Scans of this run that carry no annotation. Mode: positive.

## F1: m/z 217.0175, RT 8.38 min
x 217.0197; int 100
x 200.2050; int 1
x 175.9845; int 5
x 173.0815; int 11
x 158.0132; int 2
x 155.0719; int 7
x 143.9736; int 1
x 133.9763; int 2
x 127.0752; int 1
x 116.9528; int 1
x 115.9628; int 1
x 113.0632; int 1
x 111.0471; int 5
x 101.0627; int 1
x 98.9759; int 2
x 83.0510; int 2
x 74.9632; int 1
x 55.0575; int 2

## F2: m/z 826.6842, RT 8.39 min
x 816.7029; int 7
x 815.6954; int 100
x 779.6069; int 2
x 778.6063; int 27
x 654.6172; int 12
x 184.0739; int 34

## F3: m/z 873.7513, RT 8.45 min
x 873.7485; int 14
x 815.6987; int 100
x 184.0738; int 16

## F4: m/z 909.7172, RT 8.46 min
x 909.7162; int 71
x 879.6754; int 2
x 874.5071; int 4
x 851.6740; int 100
x 850.6787; int 8
x 849.6624; int 6
x 849.5710; int 4
x 847.5688; int 2
x 842.5922; int 3
x 838.7028; int 4
x 837.6799; int 8
x 814.3736; int 3
x 810.6131; int 2
x 780.5647; int 4
x 184.0732; int 6

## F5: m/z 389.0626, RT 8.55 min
x 389.0661; int 6
x 371.0563; int 18
x 195.0364; int 100
x 134.9782; int 4
x 116.9681; int 28

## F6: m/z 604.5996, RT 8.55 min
x 604.5992; int 100
x 602.6633; int 1
x 587.4388; int 2
x 587.4064; int 3
x 586.5925; int 10
x 574.6160; int 5
x 531.3518; int 6
x 507.4241; int 1
x 411.0522; int 3
x 397.2298; int 1
x 353.2543; int 2
x 340.3664; int 2
x 282.2763; int 7
x 264.2683; int 35
x 254.2483; int 2
x 252.2697; int 4
x 236.2368; int 17
x 217.0181; int 2

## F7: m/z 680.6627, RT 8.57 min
x 680.6652; int 100
x 663.4528; int 32
x 662.6327; int 2
x 645.5735; int 1
x 644.6340; int 1
x 607.3903; int 10
x 604.5965; int 3
x 551.3250; int 8
x 547.4717; int 1
x 495.2657; int 6
x 463.3732; int 1
x 439.2001; int 1
x 435.3438; int 1
x 427.0086; int 1
x 407.3152; int 1
x 383.3140; int 2
x 383.1377; int 1
x 59.0632; int 12

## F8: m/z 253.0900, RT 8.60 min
x 253.0893; int 10
x 195.0364; int 100
x 152.9884; int 2
x 134.9786; int 6
x 116.9687; int 65
x 88.9375; int 2
x 59.0636; int 41

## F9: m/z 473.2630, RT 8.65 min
x 473.2654; int 100
x 413.3037; int 2
x 335.1753; int 1
x 279.0964; int 11
x 267.1234; int 1
x 237.0805; int 9
x 200.0670; int 2
x 195.0360; int 17
x 134.9806; int 1
x 116.9661; int 2
x 59.0634; int 21

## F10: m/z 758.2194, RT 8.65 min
x 758.2149; int 100
x 756.1359; int 2
x 741.1904; int 1
x 503.1047; int 10
x 475.0145; int 1
x 429.0880; int 7
x 415.0422; int 2
x 415.0291; int 3
x 359.0258; int 1
x 355.0700; int 5
x 341.0165; int 7
x 326.9669; int 1
x 299.0603; int 2
x 281.0507; int 12
x 267.0007; int 1
x 221.0830; int 2
x 207.0304; int 1
x 184.0732; int 8

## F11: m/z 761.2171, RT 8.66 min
x 761.2162; int 100
x 506.1022; int 7
x 505.1039; int 5
x 504.1087; int 4
x 432.0743; int 2
x 431.0981; int 4
x 430.0760; int 3
x 358.0711; int 3
x 356.0702; int 3
x 341.0112; int 2
x 327.9847; int 2
x 284.0520; int 5
x 283.0500; int 3
x 281.0516; int 5
x 221.0857; int 2
x 185.0784; int 4
x 184.0742; int 26
x 147.0697; int 2

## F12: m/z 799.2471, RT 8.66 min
x 799.2504; int 100
x 781.6611; int 2
x 781.0554; int 3
x 740.4699; int 2
x 605.0770; int 19
x 605.0533; int 5
x 587.0565; int 7
x 587.0426; int 3
x 462.3919; int 4
x 411.0465; int 75
x 337.2707; int 4
x 217.0193; int 47
x 184.0742; int 15
x 59.0635; int 8

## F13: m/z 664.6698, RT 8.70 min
x 664.6678; int 100
x 647.6628; int 11
x 647.5300; int 5
x 646.6403; int 67
x 629.5492; int 14
x 629.4085; int 2
x 628.6243; int 4
x 616.6334; int 2
x 608.3782; int 2
x 552.3406; int 4
x 496.2770; int 3
x 496.2640; int 7
x 377.2588; int 4
x 279.2844; int 5
x 278.2780; int 4
x 266.2805; int 4
x 265.2686; int 3
x 59.0633; int 10

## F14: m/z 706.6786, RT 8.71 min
x 706.6786; int 100
x 689.5812; int 5
x 671.5506; int 3
x 630.6069; int 3
x 629.5466; int 1
x 601.5163; int 1
x 489.3853; int 1
x 433.3434; int 1
x 411.3534; int 2
x 407.3126; int 3
x 385.3473; int 13
x 367.3361; int 3
x 339.2893; int 3
x 333.2785; int 2
x 264.2783; int 2
x 262.2529; int 2
x 184.0731; int 2
x 59.0626; int 10

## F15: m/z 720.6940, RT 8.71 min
x 720.6956; int 100
x 718.3680; int 2
x 703.4869; int 1
x 662.6414; int 2
x 649.4431; int 1
x 644.6361; int 3
x 579.5346; int 43
x 369.3494; int 2
x 184.0737; int 3
x 59.0620; int 8

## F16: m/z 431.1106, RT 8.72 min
x 237.0824; int 100
x 195.0360; int 55
x 152.9899; int 3
x 134.9785; int 5
x 116.9677; int 15

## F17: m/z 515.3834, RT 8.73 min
x 515.3813; int 100
x 498.4540; int 33
x 454.9832; int 37
x 410.9791; int 18
x 321.2107; int 5
x 321.1728; int 5
x 237.0800; int 31
x 195.0367; int 37
x 100.1127; int 35
x 59.0624; int 27

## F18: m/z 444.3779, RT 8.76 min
x 444.3787; int 100
x 427.3799; int 56
x 427.3036; int 22
x 427.2846; int 15
x 409.3787; int 21
x 409.3287; int 28
x 399.2507; int 7
x 386.3009; int 7
x 336.1900; int 26
x 315.1778; int 25
x 59.0623; int 63

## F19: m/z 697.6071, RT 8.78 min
x 697.6046; int 100
x 680.6111; int 1
x 680.5633; int 1
x 680.4247; int 1
x 679.6799; int 1
x 662.5604; int 1
x 618.6393; int 2
x 582.5612; int 3
x 582.5269; int 2
x 581.5286; int 1
x 580.5471; int 2
x 370.3588; int 2
x 369.3533; int 3
x 360.3181; int 1
x 294.2186; int 1
x 250.2575; int 1
x 59.0629; int 15

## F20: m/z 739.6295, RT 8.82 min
x 739.6272; int 100
x 722.6883; int 2
x 722.5880; int 1
x 721.6931; int 18
x 704.5992; int 2
x 704.5710; int 2
x 704.4868; int 7
x 703.6769; int 5
x 686.4897; int 1
x 680.4940; int 2
x 645.4589; int 1
x 579.5364; int 1
x 556.5168; int 2
x 455.4309; int 2
x 309.2943; int 1
x 195.0358; int 2
x 100.1137; int 2
x 59.0633; int 7

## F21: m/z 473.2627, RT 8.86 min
x 473.2651; int 100
x 471.7393; int 1
x 437.1581; int 1
x 413.3144; int 2
x 390.9774; int 1
x 388.1939; int 1
x 371.2242; int 1
x 279.0934; int 5
x 237.0824; int 10
x 201.0458; int 1
x 200.0615; int 1
x 195.0354; int 15
x 134.9770; int 1
x 119.0875; int 1
x 116.9672; int 3
x 59.0630; int 19

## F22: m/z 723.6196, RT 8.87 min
x 723.6226; int 90
x 721.3077; int 3
x 706.5015; int 100
x 704.2858; int 3
x 688.5460; int 2
x 682.3251; int 3
x 670.4586; int 3
x 663.5265; int 4
x 663.4584; int 3
x 608.5588; int 7
x 580.3668; int 8
x 579.3646; int 2
x 454.2089; int 2
x 59.0632; int 14

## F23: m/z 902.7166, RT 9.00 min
x 844.6643; int 2
x 843.6201; int 31
x 719.6227; int 4
x 708.6898; int 13
x 603.5410; int 2
x 253.0885; int 100
x 195.0353; int 21
x 184.0728; int 7
x 59.0630; int 5

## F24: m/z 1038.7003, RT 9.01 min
x 1021.8320; int 15
x 1021.7963; int 6
x 1021.5363; int 2
x 1021.4957; int 3
x 1003.7924; int 2
x 985.7682; int 3
x 985.7427; int 3
x 844.7244; int 5
x 844.6703; int 16
x 616.5683; int 3
x 614.5505; int 6
x 613.5417; int 2
x 389.0645; int 100
x 371.0553; int 67
x 311.3133; int 6
x 310.3086; int 5
x 308.2965; int 3
x 195.0369; int 51

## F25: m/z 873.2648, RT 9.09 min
x 873.2599; int 100
x 870.4486; int 1
x 838.6727; int 1
x 815.7445; int 1
x 815.6981; int 11
x 815.6296; int 1
x 814.6978; int 3
x 814.6649; int 2
x 814.5948; int 3
x 813.4485; int 1
x 679.3593; int 2
x 576.4728; int 1
x 411.0414; int 1
x 217.0189; int 1
x 195.0374; int 3
x 185.0773; int 1
x 184.0731; int 13
x 59.0632; int 6

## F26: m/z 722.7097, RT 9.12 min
x 722.7104; int 100
x 705.5004; int 4
x 704.7207; int 1
x 704.6886; int 4
x 687.6213; int 1
x 687.4865; int 1
x 686.6636; int 1
x 671.5746; int 2
x 664.6484; int 1
x 646.6438; int 4
x 581.5441; int 1
x 479.4061; int 1
x 477.3895; int 1
x 425.3611; int 1
x 369.3495; int 13
x 326.2338; int 1
x 287.2735; int 1
x 59.0633; int 11

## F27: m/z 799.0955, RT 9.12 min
x 799.1027; int 21
x 780.7128; int 3
x 605.0742; int 24
x 587.0629; int 3
x 411.0458; int 100
x 393.0379; int 6
x 217.0182; int 55
x 184.0736; int 5

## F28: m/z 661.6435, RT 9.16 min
x 661.6352; int 17
x 644.6185; int 5
x 643.6205; int 3
x 626.6108; int 100
x 360.3495; int 10
x 346.3392; int 7
x 293.2096; int 2

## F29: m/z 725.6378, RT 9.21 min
x 725.6379; int 100
x 708.6352; int 1
x 708.4354; int 1
x 707.7011; int 3
x 707.6168; int 1
x 667.6753; int 1
x 667.5859; int 1
x 667.2399; int 3
x 666.4963; int 3
x 666.4666; int 2
x 665.4710; int 1
x 610.5513; int 1
x 542.4867; int 4
x 531.2943; int 1
x 437.2338; int 1
x 337.2253; int 1
x 195.0352; int 2
x 59.0628; int 16

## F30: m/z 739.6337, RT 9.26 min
x 722.5800; int 25
x 722.4736; int 20
x 704.4865; int 25
x 681.6184; int 72
x 680.6584; int 12
x 680.6260; int 87
x 680.5999; int 42
x 522.4764; int 8
x 522.4536; int 33
x 522.4330; int 30
x 521.4531; int 100
x 520.4470; int 43
x 494.4042; int 12
x 442.3818; int 26
x 441.3824; int 45
x 440.3823; int 21
x 439.3767; int 12
x 59.0632; int 18

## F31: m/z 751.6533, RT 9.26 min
x 751.6546; int 100
x 733.5969; int 1
x 710.3817; int 30
x 691.3959; int 5
x 641.6277; int 1
x 548.4820; int 2
x 195.0385; int 3
x 59.0845; int 5
x 59.0627; int 17

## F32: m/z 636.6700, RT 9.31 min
x 636.6626; int 100
x 619.6394; int 4
x 618.6526; int 28
x 601.6320; int 1
x 601.5232; int 2
x 562.5946; int 2
x 368.3868; int 8
x 354.3658; int 1
x 296.3357; int 4
x 286.3107; int 3
x 282.3163; int 2
x 268.3005; int 20

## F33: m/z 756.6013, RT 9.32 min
x 756.6031; int 100
x 714.5962; int 1
x 696.5816; int 34
x 640.6176; int 1
x 639.6190; int 2
x 416.3100; int 1
x 397.2984; int 3
x 360.3537; int 2
x 355.2526; int 5
x 337.2413; int 20
x 184.0721; int 3

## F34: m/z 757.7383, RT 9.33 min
x 757.7411; int 100
x 755.1828; int 2
x 722.6125; int 1
x 715.5985; int 2
x 697.5875; int 38
x 696.5914; int 3
x 696.5615; int 1
x 641.6174; int 1
x 637.5342; int 2
x 398.2970; int 1
x 356.2532; int 2
x 355.2524; int 3
x 338.2432; int 9
x 337.2408; int 9
x 195.0352; int 1
x 184.0707; int 4
x 100.1123; int 32
x 83.0879; int 2

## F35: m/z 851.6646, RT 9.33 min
x 851.6635; int 88
x 834.7137; int 3
x 834.6558; int 3
x 816.6619; int 6
x 800.6182; int 3
x 792.5313; int 3
x 681.6238; int 6
x 680.6155; int 3
x 668.6434; int 3
x 195.0354; int 100
x 193.0214; int 2
x 184.0763; int 5
x 116.9676; int 6

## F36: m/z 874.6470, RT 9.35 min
x 874.6459; int 94
x 680.6161; int 100
x 217.0182; int 41

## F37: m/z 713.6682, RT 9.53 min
x 711.3588; int 4
x 580.5360; int 3
x 552.5103; int 12
x 551.4788; int 3
x 524.4750; int 21
x 523.4766; int 5
x 523.4548; int 2
x 496.4416; int 100
x 495.4413; int 37
x 468.4124; int 33
x 467.4088; int 23
x 440.3810; int 61
x 439.3770; int 33
x 412.3481; int 9
x 411.3496; int 7

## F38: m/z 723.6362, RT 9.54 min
x 723.6324; int 100
x 706.4973; int 8
x 705.7030; int 6
x 705.6791; int 1
x 688.6441; int 1
x 688.4799; int 1
x 688.4545; int 4
x 663.4355; int 1
x 663.3973; int 1
x 608.5643; int 1
x 582.5086; int 1
x 369.3658; int 1
x 335.2255; int 3
x 221.1301; int 1
x 195.0373; int 1
x 139.1464; int 1
x 59.0637; int 10

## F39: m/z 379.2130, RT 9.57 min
x 362.2538; int 98
x 344.2419; int 23
x 326.2325; int 100
x 318.9636; int 10
x 308.2216; int 29
x 280.2339; int 6
x 258.9446; int 5
x 251.2018; int 38
x 233.1907; int 14
x 217.0154; int 9
x 215.1775; int 8
x 214.9500; int 5
x 187.1533; int 5
x 159.1141; int 6
x 121.1005; int 8
x 109.1014; int 5
x 95.0918; int 4
x 76.0419; int 5

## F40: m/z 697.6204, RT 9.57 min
x 697.6201; int 100
x 582.5392; int 12
x 559.4078; int 1
x 59.0633; int 13

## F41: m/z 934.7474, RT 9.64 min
x 934.7430; int 100
x 917.7190; int 13
x 647.5035; int 1
x 625.5135; int 13
x 623.5024; int 51
x 621.4862; int 4
x 615.5007; int 2
x 613.4784; int 2
x 613.4624; int 1
x 599.5052; int 3
x 597.4822; int 1
x 589.4891; int 1
x 339.2881; int 3
x 337.2728; int 2
x 184.0725; int 1

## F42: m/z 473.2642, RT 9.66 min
x 473.2662; int 100
x 279.0975; int 3
x 279.0842; int 3
x 237.0845; int 21
x 195.0377; int 28
x 152.9909; int 1
x 134.9793; int 4
x 116.9692; int 7
x 59.0628; int 23

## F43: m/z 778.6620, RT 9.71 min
x 761.6277; int 22
x 760.7479; int 24
x 743.6142; int 100
x 725.5995; int 10
x 561.4837; int 36
x 547.4710; int 12
x 533.4623; int 11
x 522.5185; int 22
x 521.4506; int 13
x 519.4403; int 38
x 507.4349; int 48
x 493.4189; int 18
x 491.3416; int 13
x 481.4228; int 41
x 479.4100; int 20
x 473.3326; int 23
x 237.0416; int 14
x 221.0480; int 14

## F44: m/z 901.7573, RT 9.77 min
x 901.7553; int 100
x 892.7025; int 5
x 884.6893; int 3
x 866.7958; int 1
x 843.6055; int 1
x 613.8885; int 1
x 600.5021; int 3
x 598.7931; int 1
x 597.7684; int 4
x 597.4987; int 2
x 597.4790; int 1
x 596.7619; int 4
x 595.7578; int 1
x 595.4621; int 1
x 576.5284; int 1
x 571.4684; int 3
x 184.0714; int 2
x 59.0628; int 3

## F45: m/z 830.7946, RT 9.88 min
x 813.6935; int 44
x 812.7786; int 20
x 601.5156; int 16
x 599.4971; int 30
x 587.5015; int 17
x 585.4888; int 28
x 573.4829; int 58
x 571.4661; int 51
x 561.4872; int 30
x 559.4695; int 89
x 550.5538; int 15
x 549.4852; int 13
x 548.5393; int 28
x 547.4720; int 12
x 545.4536; int 37
x 535.4716; int 85
x 533.4561; int 100
x 531.4341; int 22

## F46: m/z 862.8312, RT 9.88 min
x 862.8273; int 12
x 845.7178; int 7
x 603.5314; int 13
x 591.5000; int 2
x 589.4813; int 4
x 577.5192; int 20
x 575.5008; int 100
x 563.4619; int 2
x 549.4846; int 23
x 547.4686; int 5

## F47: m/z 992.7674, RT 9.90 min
x 992.7617; int 100
x 975.7405; int 2
x 939.6599; int 1
x 798.6608; int 19
x 797.6707; int 1
x 797.6450; int 2
x 695.4915; int 1
x 673.5203; int 1
x 671.4985; int 11
x 647.4982; int 8
x 601.5358; int 1
x 601.5003; int 1
x 287.2323; int 1
x 269.2278; int 1
x 217.0186; int 1
x 203.1784; int 1
x 201.1638; int 1
x 119.0877; int 1

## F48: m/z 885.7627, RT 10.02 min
x 885.7579; int 100
x 882.8492; int 1
x 868.7148; int 1
x 59.0637; int 11

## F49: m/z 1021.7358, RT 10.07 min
x 1021.7444; int 100
x 875.7234; int 3
x 875.6946; int 2
x 871.7548; int 3
x 827.6693; int 3
x 700.5166; int 5
x 676.5389; int 5
x 675.4957; int 2
x 599.5244; int 3
x 195.0367; int 86
x 143.1180; int 2
x 116.9694; int 4

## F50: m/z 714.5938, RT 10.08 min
x 714.6024; int 34
x 385.3438; int 9
x 369.3515; int 100
x 367.3305; int 10
x 287.2816; int 3
x 243.2124; int 6
x 217.2011; int 4
x 175.1467; int 2
x 161.1313; int 2
x 147.1174; int 3
x 135.1344; int 3
x 95.0859; int 2

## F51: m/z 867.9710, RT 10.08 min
x 850.8035; int 52
x 850.7830; int 26
x 850.7141; int 46
x 612.8751; int 24
x 611.8846; int 67
x 611.8649; int 34
x 601.5058; int 78
x 592.4904; int 30
x 580.5472; int 38
x 580.5273; int 72
x 579.5273; int 100
x 578.5287; int 47
x 578.5070; int 33
x 571.4740; int 32
x 565.8054; int 62
x 564.7971; int 71
x 563.7898; int 70
x 552.4981; int 37

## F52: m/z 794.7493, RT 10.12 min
x 777.6933; int 3
x 605.5516; int 2
x 577.5180; int 85
x 551.5038; int 3
x 549.4867; int 44
x 523.4707; int 20
x 521.4551; int 99
x 495.4395; int 100
x 493.4244; int 5

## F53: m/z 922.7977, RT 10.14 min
x 905.7520; int 86
x 887.7449; int 7
x 651.5310; int 8
x 649.5082; int 20
x 648.5043; int 16
x 627.5317; int 15
x 625.5172; int 100
x 624.5031; int 15
x 623.4988; int 24
x 603.5275; int 6
x 601.5116; int 29
x 600.5056; int 19
x 599.5020; int 52
x 597.4850; int 6
x 577.5084; int 61
x 576.5059; int 68
x 575.4992; int 26
x 573.4863; int 6

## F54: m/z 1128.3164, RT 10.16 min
x 1128.3148; int 100
x 1111.3228; int 1
x 1111.2635; int 2
x 952.7521; int 1
x 651.1630; int 1
x 577.1258; int 2
x 503.1107; int 6
x 429.0883; int 11
x 415.0364; int 2
x 355.0704; int 11
x 341.0228; int 1
x 341.0037; int 1
x 295.1046; int 1
x 281.0527; int 4
x 266.9965; int 1
x 225.0431; int 1
x 221.0884; int 2
x 221.0796; int 1

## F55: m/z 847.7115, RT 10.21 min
x 845.0285; int 6
x 830.7302; int 35
x 812.7198; int 6
x 604.5348; int 5
x 602.5217; int 71
x 601.5186; int 33
x 578.5212; int 7
x 577.5165; int 4
x 576.5048; int 91
x 575.5023; int 60
x 574.4900; int 92
x 573.4873; int 59
x 552.5063; int 4
x 550.4890; int 100
x 549.4865; int 76
x 548.4752; int 71
x 547.4719; int 47
x 263.2379; int 5

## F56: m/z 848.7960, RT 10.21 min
x 846.0329; int 4
x 831.7332; int 30
x 813.7215; int 6
x 603.5254; int 50
x 602.5221; int 36
x 601.5177; int 9
x 579.5239; int 6
x 578.5208; int 4
x 577.5095; int 84
x 576.5067; int 72
x 575.4958; int 100
x 574.4906; int 72
x 573.4872; int 20
x 551.4941; int 98
x 550.4906; int 98
x 549.4821; int 80
x 548.4754; int 51
x 547.4709; int 16

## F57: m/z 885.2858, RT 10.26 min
x 885.2860; int 100
x 868.7389; int 7
x 867.8354; int 12
x 866.8297; int 26
x 613.8917; int 10
x 612.8841; int 23
x 599.5052; int 6
x 589.5192; int 7
x 588.5098; int 5
x 587.4914; int 6
x 586.5919; int 6
x 585.4850; int 6
x 581.8339; int 25
x 580.8290; int 40
x 575.5029; int 5
x 564.5035; int 10
x 563.5026; int 19
x 264.2678; int 6

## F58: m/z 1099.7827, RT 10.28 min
x 1099.7825; int 100
x 1064.7101; int 3
x 927.7335; int 3
x 905.7426; int 51
x 904.7357; int 12
x 903.7398; int 3
x 877.7263; int 4
x 195.0356; int 84
x 116.9686; int 4

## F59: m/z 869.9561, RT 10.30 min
x 853.7202; int 21
x 852.8062; int 43
x 852.6938; int 30
x 811.6413; int 24
x 811.6019; int 60
x 624.5341; int 16
x 606.5592; int 19
x 603.5405; int 15
x 603.5215; int 27
x 572.5718; int 100
x 571.4797; int 25
x 570.5595; int 16
x 553.5270; int 18
x 552.4968; int 17
x 551.5009; int 21
x 549.4901; int 24
x 237.0803; int 19
x 184.0737; int 23

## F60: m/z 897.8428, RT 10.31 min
x 880.7454; int 59
x 626.5201; int 11
x 624.5060; int 75
x 623.5021; int 29
x 602.5238; int 8
x 601.5175; int 12
x 600.5066; int 27
x 599.5033; int 19
x 598.4919; int 18
x 597.4887; int 9
x 578.5201; int 34
x 577.5197; int 17
x 576.5054; int 100
x 575.5028; int 55
x 552.5062; int 81
x 551.5026; int 52
x 550.4879; int 9
x 313.2747; int 11

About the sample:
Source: Homo sapiens
Study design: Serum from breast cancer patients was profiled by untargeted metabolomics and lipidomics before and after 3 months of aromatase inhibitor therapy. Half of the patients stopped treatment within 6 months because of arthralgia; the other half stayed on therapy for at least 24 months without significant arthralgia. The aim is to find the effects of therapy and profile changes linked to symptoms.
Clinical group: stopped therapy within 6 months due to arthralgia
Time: 3 months
Treatment: aromatase inhibitor therapy
Method: positive mode
Material: serum
Project: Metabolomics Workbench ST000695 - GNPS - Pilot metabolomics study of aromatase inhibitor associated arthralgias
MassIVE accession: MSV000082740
